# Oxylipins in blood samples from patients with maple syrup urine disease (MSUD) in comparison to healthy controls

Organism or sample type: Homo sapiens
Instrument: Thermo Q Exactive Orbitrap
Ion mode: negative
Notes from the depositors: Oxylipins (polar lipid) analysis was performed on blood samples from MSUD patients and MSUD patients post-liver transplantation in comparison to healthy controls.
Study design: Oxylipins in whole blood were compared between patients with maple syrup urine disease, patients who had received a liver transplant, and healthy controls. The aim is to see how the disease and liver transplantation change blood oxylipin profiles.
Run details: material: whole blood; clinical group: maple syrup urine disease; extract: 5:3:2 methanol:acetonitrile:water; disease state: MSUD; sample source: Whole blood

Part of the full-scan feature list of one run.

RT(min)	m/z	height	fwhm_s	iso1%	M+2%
0.92	132.055	1.1e6	22	-	-
0.92	145.051	9.5e5	5	-	-
0.92	197.807	8.4e5	6	-	-
0.92	195.810	7.0e5	5	-	-
0.92	181.991	6.9e5	4	-	-
0.92	131.035	5.5e5	19	-	-
0.92	363.120	5.3e5	4	-	-
0.92	133.051	5.3e5	19	-	-
0.92	149.046	4.9e5	7	-	-
0.92	189.077	4.9e5	7	-	-
0.92	119.024	4.6e5	9	-	-
0.93	122.035	1.9e6	8	6	-
0.93	136.050	1.8e6	10	-	-
0.93	163.062	1.3e6	7	-	-
0.93	134.035	1.1e6	10	-	-
0.93	107.035	8.7e5	20	-	-
0.93	121.051	7.2e5	23	-	-
0.93	166.061	6.4e5	8	-	-
0.93	164.046	6.3e5	7	-	-
0.93	159.066	5.5e5	19	-	-
0.93	151.050	5.5e5	29	-	-
0.93	138.066	5.5e5	28	-	-
0.93	147.066	4.6e5	20	-	-
0.93	140.045	8.4e5	13	-	-
0.93	142.065	5.3e5	4	-	-
0.94	106.040	9.7e6	19	6	-
0.94	109.039	3.8e6	25	-	-
0.94	124.050	8.5e5	23	-	-
0.94	285.990	5.7e5	37	-	-
0.94	110.035	8.8e5	23	-	-
0.97	283.957	9.6e5	5	-	-
0.97	265.956	1.2e6	56	-	-
0.98	150.066	1.7e6	62	-	-
0.98	167.082	5.8e5	55	-	-
0.99	246.941	5.0e5	58	-	-
0.99	166.974	3.4e6	59	-	-
1.00	138.055	9.3e6	8	7	-
1.00	123.031	5.7e5	7	-	-
1.01	182.045	1.2e6	8	10	-
1.03	190.054	1.4e6	4	-	-
1.06	185.042	1.2e6	4	7	-
1.06	125.071	1.1e6	58	-	-
1.06	175.013	8.3e5	9	-	-
1.06	117.054	7.5e7	5	6	1
1.06	247.013	9.2e5	5	-	-
1.06	257.100	6.6e5	3	-	-
1.07	264.952	3.3e7	56	-	-
1.07	204.981	1.0e6	7	9	-
1.07	188.986	7.6e5	7	-	-
1.07	351.998	7.0e5	76	-	-
1.07	269.101	5.6e5	5	-	-
1.07	295.957	4.6e5	6	-	-
1.08	129.049	6.5e5	4	-	-
1.09	377.136	8.6e5	4	21	-
1.10	172.990	2.6e6	6	7	4
1.12	212.002	1.3e6	7	10	-
1.12	266.956	7.9e5	53	-	-
1.12	129.049	7.6e5	3	-	-
1.12	263.104	7.6e5	4	15	-
1.12	131.059	6.6e5	10	-	-
1.14	187.013	7.6e5	12	-	-
1.14	197.042	1.6e6	12	-	-
1.15	129.054	1.1e8	12	7	-
1.16	259.014	9.6e5	12	-	-
1.16	281.101	8.3e5	7	13	-
1.17	359.125	1.7e6	7	21	-
1.17	224.056	8.3e5	7	-	-
1.19	178.050	8.9e5	10	-	-
1.19	129.050	5.7e5	9	-	-
1.23	558.900	5.3e5	69	-	-
1.23	576.911	5.0e5	68	-	-
1.23	286.934	3.0e6	58	-	-
1.26	363.869	1.1e6	58	-	-
1.26	155.082	1.1e6	56	-	-
1.26	153.102	4.9e5	57	-	-
1.28	335.874	5.3e5	53	-	-
1.29	140.070	7.0e5	54	-	-
1.34	208.061	6.9e5	13	-	-
1.40	113.071	9.5e5	54	-	-
1.44	137.071	5.0e5	58	-	-
1.45	121.028	1.5e6	148	-	-
1.52	164.082	1.0e6	59	-	-
1.52	127.086	8.3e5	57	-	-
1.52	194.093	5.8e5	32	-	-
1.52	149.071	5.5e5	58	-	-
1.52	153.066	4.6e5	60	-	-
1.52	178.098	1.5e6	59	12	-
1.52	166.098	6.6e5	58	-	-
1.53	131.070	9.2e6	16	7	-
1.53	173.081	5.8e5	14	-	-
1.58	187.006	1.1e7	16	7	4
1.58	126.055	8.2e5	56	-	-
1.61	183.077	5.7e5	57	-	-
1.70	120.055	1.2e6	64	-	-
1.70	123.055	9.0e5	64	-	-
1.70	163.062	8.6e5	27	-	-
1.70	107.043	5.2e5	31	-	-
1.70	141.066	4.7e5	59	-	-
1.74	165.066	5.2e5	60	-	-
1.75	106.040	8.1e6	29	-	-
1.75	107.035	7.4e5	29	-	-
1.75	145.051	6.8e5	28	-	-
1.75	131.035	4.6e5	28	-	-
1.81	146.960	6.5e5	68	-	-
1.85	255.087	1.2e6	4	13	-
1.85	204.066	9.1e5	4	10	-
1.90	238.072	5.7e5	5	13	-
1.91	130.086	3.2e6	16	7	-
1.91	116.070	5.1e5	18	-	-
1.92	359.125	7.7e6	6	19	3
1.92	381.107	6.6e5	5	22	-
1.93	134.046	3.0e6	4	-	-
1.96	254.067	7.6e5	7	12	-
1.97	134.046	3.2e6	2	6	-
1.97	224.062	1.3e6	37	-	-
1.97	114.933	5.0e5	134	-	-
2.01	117.927	1.3e6	129	9	-
2.01	152.034	4.8e5	5	-	-
2.02	116.927	1.1e7	135	-	-
2.02	144.044	2.0e6	5	8	-
2.02	164.926	6.1e5	143	-	-
2.02	149.936	5.1e5	126	-	-
2.04	238.072	2.5e6	5	12	-
2.06	134.046	3.1e6	8	-	-
2.07	460.176	2.2e6	7	22	-
2.07	306.077	5.0e5	17	12	-
2.08	187.097	2.3e6	6	10	-
2.08	432.181	1.4e6	6	21	-
2.12	134.046	2.9e6	1	-	-
2.14	134.046	2.9e6	3	-	-
2.16	245.049	2.6e6	6	11	5
2.18	313.120	4.5e6	3	19	2
2.18	331.130	5.5e5	4	16	-
2.20	134.046	3.0e6	2	-	-
2.20	383.154	1.3e6	4	19	4
2.21	389.136	9.5e5	3	18	-
2.22	255.114	1.3e6	6	16	-
2.26	134.060	4.1e6	8	9	-
2.26	178.050	2.1e6	8	9	-
2.27	313.120	5.6e6	3	19	2
2.28	171.102	7.1e5	8	10	-
2.30	134.046	2.9e6	13	-	-
2.30	145.086	3.3e6	5	8	-
2.31	158.975	2.1e6	4	-	-
2.31	240.979	4.1e6	5	7	5
2.35	162.055	2.5e6	3	10	-
2.36	407.208	5.9e5	3	23	-
2.38	201.113	7.0e5	4	10	-
2.39	158.976	2.1e6	8	-	-
2.41	369.174	2.1e6	4	21	5
2.42	313.120	2.8e6	3	19	3
2.42	335.102	4.8e5	3	18	-
2.43	413.201	1.0e6	3	21	5
2.44	158.976	2.1e6	7	-	-
2.44	271.109	9.5e5	3	15	-
2.53	174.955	5.9e6	143	-	-
2.53	158.975	2.1e6	8	-	-
2.57	313.120	3.5e6	3	19	2
2.64	208.061	4.0e6	4	12	-
2.64	164.071	3.9e6	4	9	-
2.64	367.159	2.0e7	4	22	4
2.65	158.974	2.1e6	2	-	-
2.66	313.120	4.2e6	4	17	2
2.66	192.066	7.3e5	3	12	-
2.67	371.190	5.0e5	4	21	-
2.69	215.128	5.1e5	6	12	-
2.70	427.216	5.4e5	4	24	-
2.77	369.174	2.2e6	4	19	4
2.78	242.176	4.5e6	4	15	1
2.82	134.046	2.4e6	11	-	-
2.83	397.206	1.4e6	3	25	5
2.93	221.082	1.1e6	3	12	-
2.93	369.174	1.0e7	4	21	4
2.93	134.046	2.2e6	20	-	-
2.95	267.114	1.1e6	3	18	-
2.96	371.190	8.6e5	3	20	5
3.03	267.114	2.2e6	3	18	-
3.03	329.234	1.3e6	4	20	3
3.03	659.172	7.1e5	3	40	10
3.05	497.240	1.0e6	3	30	5
3.06	229.144	6.6e5	4	14	-
3.07	112.984	2.5e6	205	-	-
3.08	158.975	2.2e6	36	-	-
3.09	239.092	7.3e6	3	14	1
3.09	195.102	8.8e5	3	11	-
3.09	261.075	5.1e5	3	12	-
3.12	509.239	5.4e5	3	29	-
3.13	464.302	8.7e5	3	41	-
3.18	395.190	5.1e5	3	24	-
3.20	315.182	6.2e5	3	19	-
3.21	116.927	5.7e6	13	-	-
3.26	134.046	2.0e6	3	-	-
3.29	134.046	1.9e6	5	-	-
3.31	156.894	4.6e5	185	-	-
3.32	369.174	6.2e5	4	22	-
3.32	160.892	5.0e5	182	-	-
3.38	239.059	1.5e7	3	2	11
3.38	223.028	9.9e6	3	-	-
3.38	116.927	5.6e6	18	-	-
3.38	158.975	2.2e6	8	-	-
